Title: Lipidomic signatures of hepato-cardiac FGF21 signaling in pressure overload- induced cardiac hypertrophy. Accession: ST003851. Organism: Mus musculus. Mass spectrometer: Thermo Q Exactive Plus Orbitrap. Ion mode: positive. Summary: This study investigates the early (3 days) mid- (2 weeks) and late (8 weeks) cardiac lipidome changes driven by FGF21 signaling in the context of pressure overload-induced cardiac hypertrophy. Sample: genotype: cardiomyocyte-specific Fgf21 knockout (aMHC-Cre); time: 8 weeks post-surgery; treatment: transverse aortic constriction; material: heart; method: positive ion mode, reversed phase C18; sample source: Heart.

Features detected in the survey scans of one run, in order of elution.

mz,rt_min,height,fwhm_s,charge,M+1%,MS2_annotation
728.5602,10.60,1.7e7,13,1,45,
754.5761,10.60,1.4e6,13,1,52,
758.5710,10.63,1.3e6,13,1,58,
788.6172,10.66,2.1e8,17,1,49,PC 36:1; C44H86NO8P [M+H]+
184.0736,10.66,5.6e6,19,-,-,
785.6552,10.70,2.5e7,15,1,43,SM 40:2;O2; C45H89N2O6P [M+H]+
780.5923,10.70,1.3e6,11,1,45,
810.5997,10.73,2.8e6,30,1,46,
790.5765,10.73,2.3e6,15,1,58,C46H81NO7P+
796.5863,10.79,4.7e6,13,1,50,
820.5863,10.85,2.6e6,13,1,51,PE 42:6; C47H82NO8P [M+H]+
264.2182,10.88,2.3e6,65,-,-,
235.1918,10.98,2.6e6,52,-,-,
838.6335,10.98,2.1e6,19,1,51,
720.5546,11.07,1.7e6,15,1,48,
814.6331,11.13,6.8e6,21,1,49,PC 38:2; C46H88NO8P [M+H]+
778.5756,11.22,1.4e6,15,1,49,
211.1917,11.38,1.1e6,282,-,-,
746.5706,11.44,9.7e6,17,1,41,
861.6706,11.44,1.1e6,13,1,51,
799.6700,11.69,2.0e6,19,1,47,SM 41:2;O2; C46H91N2O6P [M+H]+
773.6542,11.78,1.5e7,17,1,48,SM 39:1;O2; C44H89N2O6P [M+H]+
772.5862,11.85,1.2e6,15,1,47,
264.2181,12.06,2.1e6,13,-,-,
830.6071,12.25,2.3e6,15,1,52,C49H85NO7P+
780.5914,12.25,2.3e6,15,1,57,
804.5915,12.28,1.7e7,15,1,49,C47H83NO7P+
826.5734,12.28,1.3e6,15,1,42,
799.6702,12.31,5.8e6,18,1,50,SM 41:2;O2; C46H91N2O6P [M+H]+
802.6334,12.31,2.3e6,30,1,53,PC 37:1; C45H88NO8P [M+H]+
264.2182,12.38,2.3e6,21,-,-,
264.2182,12.53,2.2e6,37,-,-,
235.1918,12.75,2.7e6,43,-,-,
730.5755,13.03,2.2e6,11,1,48,
780.5915,13.09,8.2e6,9,1,48,
835.6669,13.09,1.8e6,7,-,-,
813.6850,13.12,1.4e8,7,1,51,SM 42:2;O2; C47H93N2O6P [M+H]+
806.6073,13.12,2.0e6,7,-,-,
787.6698,13.15,1.8e8,9,1,50,
184.0736,13.15,1.1e7,7,-,-,
264.2180,13.15,2.3e6,7,-,-,
701.6201,13.18,2.3e6,18,1,46,
809.6519,13.18,1.6e6,9,-,-,
816.7198,13.18,1.6e6,18,1,55,
790.6335,13.21,4.6e6,8,1,46,PC 36:0; C44H88NO8P [M+H]+
681.6514,13.21,2.0e6,15,1,45,
816.6490,13.25,1.2e7,9,1,51,PC 38:1; C46H90NO8P [M+H]+
756.5916,13.25,6.6e6,6,-,-,
368.4252,13.28,5.5e6,44,1,27,
340.3938,13.28,1.2e6,26,-,-,
789.6864,13.46,3.6e6,7,-,-,
698.2560,13.46,2.0e6,11,1,56,
842.6643,13.46,1.2e6,15,-,-,
827.7010,13.49,2.1e6,6,-,-,
801.6855,13.52,7.4e7,7,1,50,
184.0736,13.52,2.7e6,7,-,-,
264.2182,13.52,2.7e6,26,-,-,
823.6675,13.52,2.2e6,7,-,-,
800.7252,13.58,1.6e6,37,-,-,
162.1125,13.58,1.1e6,38,-,-,
778.5546,13.64,3.7e6,51,-,-,
983.8765,13.64,1.1e6,33,1,76,
815.7011,13.82,6.1e7,7,1,52,SM 42:1;O2; C47H95N2O6P [M+H]+
264.2181,13.82,3.0e6,25,-,-,
837.6832,13.82,2.0e6,9,-,-,
184.0736,13.82,2.0e6,7,-,-,
638.6091,13.82,1.1e6,49,-,-,
779.5580,13.85,2.2e6,49,-,-,
772.2747,13.94,4.3e6,7,1,69,
177.1237,13.97,2.4e6,196,-,-,
235.1918,14.01,4.0e6,75,-,-,
264.2181,14.10,3.1e6,11,-,-,
829.7169,14.10,1.9e6,9,-,-,
162.1124,14.16,1.2e6,16,-,-,
846.2941,14.34,4.3e6,5,1,75,
177.1237,14.34,2.5e6,31,-,-,
162.1126,14.43,1.3e6,65,-,-,
264.2182,14.48,3.2e6,18,-,-,
181.1701,14.54,1.0e6,161,-,-,
235.1917,14.58,5.2e6,11,1,16,
252.2182,14.58,5.0e6,487,-,-,
221.1762,14.58,4.8e6,105,-,-,
264.2182,14.58,4.4e6,58,-,-,
229.1741,14.58,2.6e6,230,-,-,
238.2025,14.58,1.3e6,496,-,-,
266.1387,14.58,1.3e6,330,-,-,
243.1897,14.58,1.2e6,370,-,-,
795.6296,14.61,2.2e8,5,1,58,
812.6554,14.61,2.2e8,5,1,59,
854.7031,14.61,8.2e7,5,-,-,
224.1838,14.61,1.1e6,334,-,-,
647.5044,14.69,5.0e6,7,-,-,
235.1918,14.81,4.0e6,11,-,-,
599.5048,14.84,6.0e7,7,1,41,
1467.0079,14.84,1.2e7,6,1,84,
1449.9813,14.84,1.0e7,6,1,95,
601.5201,15.08,3.6e6,7,-,-,
944.7717,15.15,1.7e7,6,-,-,TG 58:10; C61H98O6 [M+NH4]+
880.7195,15.21,9.4e6,7,-,-,
946.7841,15.27,5.0e6,11,-,-,
749.5463,15.32,1.0e6,356,-,-,
870.7558,15.39,1.0e7,7,-,-,TG 52:5; C55H96O6 [M+NH4]+
235.1918,15.39,5.3e6,38,-,-,
800.7252,15.39,1.1e6,18,-,-,
285.3345,15.39,1.1e6,241,-,-,
920.7712,15.41,1.5e7,7,-,-,
946.7868,15.41,1.1e7,5,1,65,
962.8184,15.41,4.8e6,11,1,65,
1018.8448,15.41,4.2e6,11,-,-,
988.8338,15.45,3.8e6,18,-,-,
948.8017,15.53,5.9e6,9,1,69,
922.7874,15.56,1.2e7,5,1,65,TG 56:7; C59H100O6 [M+NH4]+
235.1918,15.56,4.2e6,7,-,-,
964.8337,15.56,4.1e6,18,-,-,
1020.8599,15.56,3.7e6,20,-,-,
207.1605,15.62,1.1e6,273,-,-,
872.7717,15.65,1.1e8,7,1,59,
221.1762,15.65,4.9e6,166,-,-,C12H21N4+
264.2183,15.65,4.4e6,51,-,-,
186.1239,15.65,4.4e6,68,-,-,
214.1552,15.65,3.9e6,276,-,-,
1022.8749,15.65,2.4e6,20,-,-,
484.3849,15.65,2.1e6,288,-,-,
816.7205,15.65,1.9e6,11,-,-,
280.2132,15.65,1.7e6,232,-,-,
202.1189,15.65,1.4e6,71,-,-,
236.1867,15.65,1.3e6,258,-,-,
340.3938,15.65,1.1e6,141,-,-,
922.7873,15.68,9.2e6,5,-,-,
235.1917,15.68,4.9e6,7,1,17,
748.5428,15.68,2.3e6,360,-,-,
162.1125,15.68,1.3e6,20,-,-,
282.2176,15.68,1.0e6,144,-,-,
924.8016,15.71,4.5e6,21,1,70,
966.8503,15.71,1.7e6,11,-,-,
792.5693,15.77,1.7e6,358,-,-,
950.8176,15.80,2.1e6,16,-,-,
235.1919,15.89,5.2e6,16,-,-,
572.4376,15.89,3.3e6,358,-,-,C28H62NO10+
616.4640,15.89,3.0e6,358,-,-,C30H66NO11+
660.4903,15.89,2.8e6,360,-,-,
874.7873,15.92,8.1e7,5,-,-,
900.8028,15.92,7.3e7,7,-,-,
926.8182,15.92,6.2e6,9,-,-,TG 56:5; C59H104O6 [M+NH4]+
200.1397,15.92,2.3e6,80,-,-,
836.5956,15.92,1.5e6,290,-,-,
880.6218,15.92,1.1e6,356,-,-,
235.1919,16.18,4.6e6,25,1,16,
235.1918,16.51,4.5e6,18,-,-,
162.1126,16.51,1.6e6,34,-,-,
264.2182,16.69,3.4e6,25,-,-,
177.1238,16.75,2.6e6,150,-,-,
162.1126,16.95,1.5e6,11,-,-,
264.2182,16.99,3.4e6,32,-,-,
162.1124,17.43,1.5e6,12,-,-,
228.1787,17.54,1.0e6,369,-,-,
221.1762,17.72,4.0e6,16,-,-,
162.1126,17.72,1.5e6,32,-,-,
237.1236,17.78,1.0e6,354,-,-,
221.1761,17.93,4.4e6,7,-,-,
170.1654,17.93,1.1e6,369,-,-,
244.1908,17.96,6.2e6,367,-,-,
221.1763,18.02,4.4e6,19,-,-,
162.1126,18.20,1.6e6,21,-,-,
661.4937,18.23,1.1e6,356,-,-,
296.2220,18.25,3.0e6,358,-,-,
704.5165,18.25,2.5e6,360,-,-,
296.2332,18.25,1.6e6,255,-,-,
617.4674,18.25,1.1e6,285,-,-,
571.4149,18.25,1.0e6,240,-,-,
557.3992,18.28,2.1e6,222,1,38,
440.3585,18.28,1.6e6,356,-,-,
259.2098,18.31,1.5e6,369,-,-,
281.1860,18.37,1.4e6,371,-,-,
279.1704,18.37,1.2e6,330,-,-,
245.1942,18.37,1.1e6,191,-,-,
277.2274,18.40,1.8e6,374,-,-,
297.1809,18.40,1.7e6,360,-,-,
261.1235,18.43,1.4e6,330,-,-,
283.2016,18.43,1.1e6,349,-,-,
297.2172,18.49,2.1e6,315,-,-,
293.2528,18.52,7.1e6,279,-,-,
306.2289,18.52,3.9e6,360,-,-,
528.4116,18.52,2.6e6,358,-,-,
543.3836,18.52,1.6e6,236,-,-,
150.0916,18.52,1.3e6,342,-,-,
253.2103,18.52,1.2e6,351,-,-,
251.1391,18.52,1.2e6,347,-,-,
221.1762,18.55,4.4e6,11,-,-,
163.1312,18.64,1.4e6,339,-,-,
160.0759,18.70,1.3e6,360,-,-,
240.2151,18.70,1.1e6,350,-,-,
184.1527,18.73,4.1e6,374,-,-,
199.1525,18.73,2.6e6,363,-,-,
154.0865,18.73,1.2e6,367,-,-,
293.1859,18.73,1.2e6,308,-,-,
184.1697,18.76,7.9e6,382,-,-,
293.2165,18.76,1.7e6,313,-,-,
215.1837,18.76,1.6e6,360,-,-,
216.1597,18.76,1.5e6,397,-,-,
